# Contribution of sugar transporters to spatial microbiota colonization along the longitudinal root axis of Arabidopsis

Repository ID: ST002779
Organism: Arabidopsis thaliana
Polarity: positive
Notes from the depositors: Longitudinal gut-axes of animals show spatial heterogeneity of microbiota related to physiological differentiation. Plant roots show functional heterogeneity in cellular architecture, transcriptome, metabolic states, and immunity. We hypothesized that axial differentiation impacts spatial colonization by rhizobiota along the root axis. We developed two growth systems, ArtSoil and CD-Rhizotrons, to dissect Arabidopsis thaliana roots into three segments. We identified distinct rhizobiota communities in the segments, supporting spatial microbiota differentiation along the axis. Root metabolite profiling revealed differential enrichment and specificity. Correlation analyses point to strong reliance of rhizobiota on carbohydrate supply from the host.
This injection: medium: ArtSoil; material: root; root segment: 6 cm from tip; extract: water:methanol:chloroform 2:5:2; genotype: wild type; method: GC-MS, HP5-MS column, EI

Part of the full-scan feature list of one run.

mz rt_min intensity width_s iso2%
210.020 8.53 2.4e4 1 -
159.062 8.53 2.2e4 1 -
318.085 8.53 2.0e4 1 -
116.061 8.53 2.0e4 1 -
122.966 8.53 1.9e4 1 -
76.028 8.53 1.9e4 2 -
70.022 8.53 1.9e4 1 -
284.181 8.53 1.9e4 1 -
85.045 8.53 1.8e4 1 -
113.033 8.53 1.7e4 1 -
223.073 8.53 1.6e4 1 -
87.060 8.53 1.6e4 1 -
60.030 8.53 1.6e4 1 -
145.047 8.53 1.5e4 1 -
88.951 8.53 1.5e4 1 -
91.051 8.53 1.2e4 1 -
177.982 8.53 1.1e4 1 -
165.046 8.53 1.1e4 1 -
229.027 8.53 1.1e4 1 -
66.020 8.53 9.5e3 2 -
174.084 8.53 9.3e3 1 -
175.976 8.53 9.0e3 2 -
137.973 8.53 8.7e3 1 -
160.983 8.53 8.2e3 1 -
90.941 8.53 8.1e3 1 -
128.062 8.53 8.0e3 2 -
179.970 8.53 7.9e3 1 -
287.033 8.53 7.6e3 1 -
101.993 8.53 7.2e3 1 -
163.967 8.53 7.0e3 1 -
120.028 8.53 6.9e3 1 -
263.125 8.53 6.8e3 1 -
100.994 8.53 6.8e3 1 -
238.973 8.53 6.4e3 1 -
103.995 8.53 6.2e3 2 -
87.023 8.53 6.0e3 1 -
308.951 8.53 6.0e3 1 -
73.330 8.53 5.8e3 1 -
374.081 8.53 5.6e3 2 -
183.964 8.53 4.9e3 1 -
105.977 8.53 4.5e3 2 -
88.030 8.53 4.4e3 2 -
99.023 8.53 4.4e3 2 -
106.014 8.53 3.9e3 1 -
158.972 8.53 3.8e3 2 -
73.373 8.53 3.7e3 1 -
154.006 8.53 3.7e3 1 -
219.241 8.53 3.3e3 1 -
387.131 8.53 3.3e3 1 -
88.057 8.53 3.2e3 2 -
62.010 8.53 3.2e3 1 -
173.077 8.53 3.0e3 1 -
196.983 8.53 2.3e4 1 -
71.029 8.53 2.2e4 1 -
106.967 8.53 2.0e4 1 -
119.994 8.53 1.3e4 1 -
195.992 8.53 1.3e4 1 -
239.062 8.53 1.3e4 1 -
253.988 8.53 1.2e4 1 -
78.024 8.53 1.0e4 26 -
103.969 8.53 1.0e4 2 -
175.002 8.53 9.1e3 2 -
86.970 8.53 8.1e3 2 -
138.980 8.53 7.2e3 2 -
251.980 8.53 7.1e3 2 -
154.985 8.53 6.7e3 1 -
306.951 8.53 5.9e3 2 -
297.049 8.53 5.7e3 1 -
121.982 8.53 5.7e3 1 -
162.049 8.53 5.2e3 1 -
108.953 8.53 4.5e3 1 -
237.046 8.53 4.3e3 1 -
198.968 8.53 4.2e3 2 -
106.011 8.53 3.8e3 2 -
326.965 8.53 3.6e3 1 -
197.983 8.53 3.5e3 2 -
184.963 8.53 3.5e3 1 -
282.028 8.53 2.9e3 1 -
96.004 8.53 2.8e3 2 -
86.993 8.54 4.3e3 1 -
175.056 8.58 3.3e3 1 -
217.097 8.59 2.8e3 2 -
173.059 8.60 1.5e4 2 -
129.069 8.60 9.3e3 1 -
101.039 8.60 8.1e3 2 -
71.084 8.61 3.5e3 2 -
181.004 8.63 1.2e4 2 5
154.989 8.63 1.1e4 2 -
162.993 8.63 4.9e3 2 -
171.044 8.63 3.1e3 1 -
228.061 8.65 3.7e3 1 -
183.044 8.67 3.5e3 1 -
71.084 8.67 2.9e3 2 -
341.010 8.68 7.9e3 1 20
429.078 8.68 3.9e3 2 31
231.082 8.69 2.7e4 1 9
78.030 8.70 1.9e4 2 -
106.027 8.70 9.9e3 2 -
136.055 8.70 2.6e4 1 4
130.065 8.74 2.1e4 2 -
219.106 8.74 1.1e4 1 -
117.070 8.74 1.1e4 2 -
132.046 8.74 3.9e3 2 -
131.035 8.74 9.2e3 8 -
158.132 8.74 6.5e3 1 -
146.095 8.74 5.2e3 1 -
142.101 8.79 3.8e3 1 -
341.010 8.80 1.6e4 2 22
324.979 8.80 4.9e3 1 23
430.080 8.80 3.5e3 2 -
69.068 8.81 3.2e3 2 -
86.040 8.89 1.2e4 1 6
276.120 8.89 7.8e3 1 15
248.127 8.90 1.9e4 1 -
133.045 8.90 7.2e3 2 -
100.056 8.90 5.9e3 1 -
150.052 8.91 3.4e3 2 -
149.053 8.91 2.6e4 2 -
247.077 8.91 1.6e4 1 -
172.052 8.91 7.2e3 1 -
129.035 8.91 6.3e3 2 -
173.058 8.91 3.1e3 1 -
310.965 8.97 1.9e4 2 24
345.008 8.97 1.9e4 2 8
433.078 8.97 1.6e4 2 -
250.967 8.97 1.5e4 1 -
190.998 8.97 1.4e4 1 -
413.050 8.97 1.2e4 2 -
266.995 8.97 1.1e4 2 -
248.984 8.97 1.1e4 1 -
131.033 8.97 1.1e4 3 -
359.021 8.97 8.4e3 1 25
133.043 8.97 7.2e3 2 -
397.019 8.97 6.0e3 1 -
192.995 8.97 5.9e3 1 -
117.019 8.97 5.7e3 2 -
414.052 8.97 5.7e3 2 -
328.977 8.97 5.4e3 2 -
222.934 8.97 5.3e3 1 -
323.000 8.97 5.2e3 2 -
252.977 8.97 4.9e3 1 -
236.950 8.97 4.5e3 2 -
339.007 8.97 4.4e3 1 -
380.987 8.97 4.2e3 2 -
265.000 8.97 3.9e3 1 -
399.027 8.97 3.9e3 1 -
308.961 8.97 3.8e3 1 -
415.048 8.97 3.6e3 2 -
205.013 8.97 3.5e3 2 -
251.966 8.97 3.5e3 2 -
296.939 8.97 3.4e3 2 -
281.045 8.97 3.3e3 2 26
191.998 8.97 3.2e3 2 -
262.999 8.97 3.0e3 2 -
176.982 8.97 2.9e3 2 -
268.988 8.97 2.8e3 2 -
294.934 8.97 1.0e4 2 -
267.994 8.97 3.4e3 1 -
414.048 8.98 4.9e3 2 -
326.142 8.98 2.9e3 2 -
281.124 9.01 2.6e4 1 -
184.037 9.01 2.5e4 2 5
112.052 9.01 1.8e4 1 -
224.103 9.01 1.5e4 1 -
90.033 9.01 1.3e4 1 -
110.020 9.01 1.1e4 2 -
267.108 9.01 1.1e4 1 4
60.025 9.01 8.0e3 1 -
108.023 9.01 7.0e3 2 -
132.059 9.01 6.7e3 2 -
71.084 9.01 6.0e3 2 -
223.096 9.01 4.8e3 1 -
63.006 9.01 4.6e3 2 -
85.100 9.01 3.8e3 2 -
185.106 9.01 3.6e3 1 -
69.068 9.01 3.5e3 3 -
84.041 9.01 3.4e3 1 -
64.011 9.01 3.2e3 2 -
118.046 9.01 3.2e3 2 -
254.108 9.01 3.1e3 1 -
83.071 9.01 3.1e3 1 -
150.051 9.01 2.9e3 2 -
180.045 9.03 3.4e3 2 -
202.067 9.14 3.4e3 1 -
227.078 9.15 1.6e4 1 -
100.055 9.15 4.4e3 1 -
186.051 9.15 3.6e3 2 -
189.072 9.16 1.3e4 1 -
292.127 9.16 1.2e4 2 16
133.035 9.16 3.2e3 1 -
341.012 9.18 3.5e3 2 -
184.037 9.20 2.0e4 1 6
285.100 9.20 8.5e3 2 -
174.110 9.20 3.5e3 2 -
241.077 9.23 8.0e3 1 -
99.025 9.23 5.8e3 1 -
256.099 9.23 3.5e3 1 -
255.093 9.23 5.2e3 1 -
143.049 9.25 3.7e3 1 -
341.011 9.27 3.0e3 2 21
